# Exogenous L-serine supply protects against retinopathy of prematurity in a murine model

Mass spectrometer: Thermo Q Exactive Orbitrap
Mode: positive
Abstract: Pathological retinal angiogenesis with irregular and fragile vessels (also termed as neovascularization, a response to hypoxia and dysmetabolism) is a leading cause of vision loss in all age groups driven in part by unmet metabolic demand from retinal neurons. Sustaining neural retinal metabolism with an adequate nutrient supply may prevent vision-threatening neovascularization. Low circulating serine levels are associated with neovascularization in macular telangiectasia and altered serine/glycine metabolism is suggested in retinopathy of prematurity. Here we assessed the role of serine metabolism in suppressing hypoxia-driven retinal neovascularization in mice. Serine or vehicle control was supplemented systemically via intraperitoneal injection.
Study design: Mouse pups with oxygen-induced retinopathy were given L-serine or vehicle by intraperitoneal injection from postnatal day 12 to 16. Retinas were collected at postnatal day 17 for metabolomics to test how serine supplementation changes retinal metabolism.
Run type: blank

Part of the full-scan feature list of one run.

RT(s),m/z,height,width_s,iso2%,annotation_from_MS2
1183,103.955,9.9e4,5,-,
1189,105.954,4.5e4,21,-,
1192,103.955,1.0e5,10,-,
1196,86.097,2.1e6,63,-,
1202,103.955,9.9e4,15,-,
1202,120.047,9.1e4,298,-,
1214,103.955,9.3e4,7,-,
1227,103.955,9.6e4,23,-,
1232,133.097,3.3e5,23,-,
1232,116.071,3.0e5,25,-,
1234,115.087,7.4e4,22,-,
1234,70.066,7.3e4,41,-,
1239,105.954,4.6e4,88,-,
1250,103.955,9.8e4,14,-,
1257,103.955,1.0e5,30,-,
1280,202.921,6.1e4,62,-,
1285,229.049,5.2e5,281,-,
1289,103.955,9.0e4,8,-,
1301,175.144,5.4e4,65,-,
1311,176.875,5.3e4,11,-,
1311,162.899,4.6e4,46,-,
1312,160.901,4.0e5,47,-,
1314,266.865,9.2e4,40,-,
1314,306.857,8.3e4,37,-,
1315,103.955,9.4e4,15,-,
1319,144.927,1.0e6,55,-,
1319,250.891,2.1e5,36,-,
1319,356.855,1.1e5,25,-,
1321,94.930,1.2e5,42,-,
1321,146.925,7.2e4,49,-,
1322,78.956,1.7e5,36,-,
1322,168.945,1.1e5,24,-,
1322,103.955,9.5e4,17,-,
1323,128.953,2.0e6,31,1,
1323,234.917,2.8e5,24,-,
1323,380.873,6.4e4,19,-,
1325,274.909,1.9e5,21,-,
1325,340.881,1.1e5,21,-,
1325,396.847,8.0e4,24,-,
1326,290.883,1.7e5,30,-,
1328,184.919,9.4e4,44,-,
1332,372.829,5.6e4,39,-,
1343,263.082,5.3e4,53,-,
1345,103.955,1.0e5,15,-,
1348,84.081,3.7e5,19,-,
1350,147.112,8.6e5,19,-,
1350,130.086,5.5e5,19,-,
1350,155.126,1.0e5,17,-,
1350,169.094,8.1e4,17,-,
1350,191.076,6.7e4,18,-,
1350,137.103,5.4e4,19,-,
1350,90.095,4.6e4,19,-,
1354,103.955,9.4e4,14,-,
1362,175.118,8.4e6,28,-,Arginine; C6H14N4O2 [M+H]+
1363,185.126,3.9e6,27,-,
1363,130.097,1.2e5,22,-,
1363,158.092,1.2e5,26,-,
1363,176.115,1.0e5,29,-,
1363,116.071,7.7e4,32,-,
1365,184.123,1.4e5,23,-,
1365,175.160,6.9e4,21,-,
1369,175.077,5.5e4,21,-,
1376,103.955,9.0e4,15,-,
1376,189.134,8.6e4,22,-,
1394,103.955,8.8e4,11,-,
1398,189.159,7.0e4,37,-,
1408,161.128,4.2e5,28,-,
1410,246.180,3.3e5,22,-,
1416,103.955,8.6e4,26,-,
1432,103.955,8.2e4,14,-,
1460,103.955,7.8e4,15,-,
1475,103.955,7.9e4,7,-,
1488,103.955,7.6e4,12,-,
1496,103.955,7.8e4,12,-,
1508,103.955,7.8e4,8,-,
1516,103.955,7.8e4,14,-,
1532,72.081,3.1e5,777,-,
1539,103.955,7.8e4,18,-,
1555,103.955,7.2e4,15,-,
1570,103.955,7.3e4,19,-,
1584,103.955,7.7e4,10,-,
1621,103.955,7.2e4,14,-,
1627,103.955,6.7e4,16,-,
1646,103.955,6.4e4,11,-,
1656,103.955,7.2e4,15,-,
1697,103.955,5.9e4,7,-,
1710,103.955,5.6e4,19,-,
1743,103.955,5.7e4,34,-,
1770,103.955,5.5e4,14,-,
1776,103.955,5.6e4,25,-,
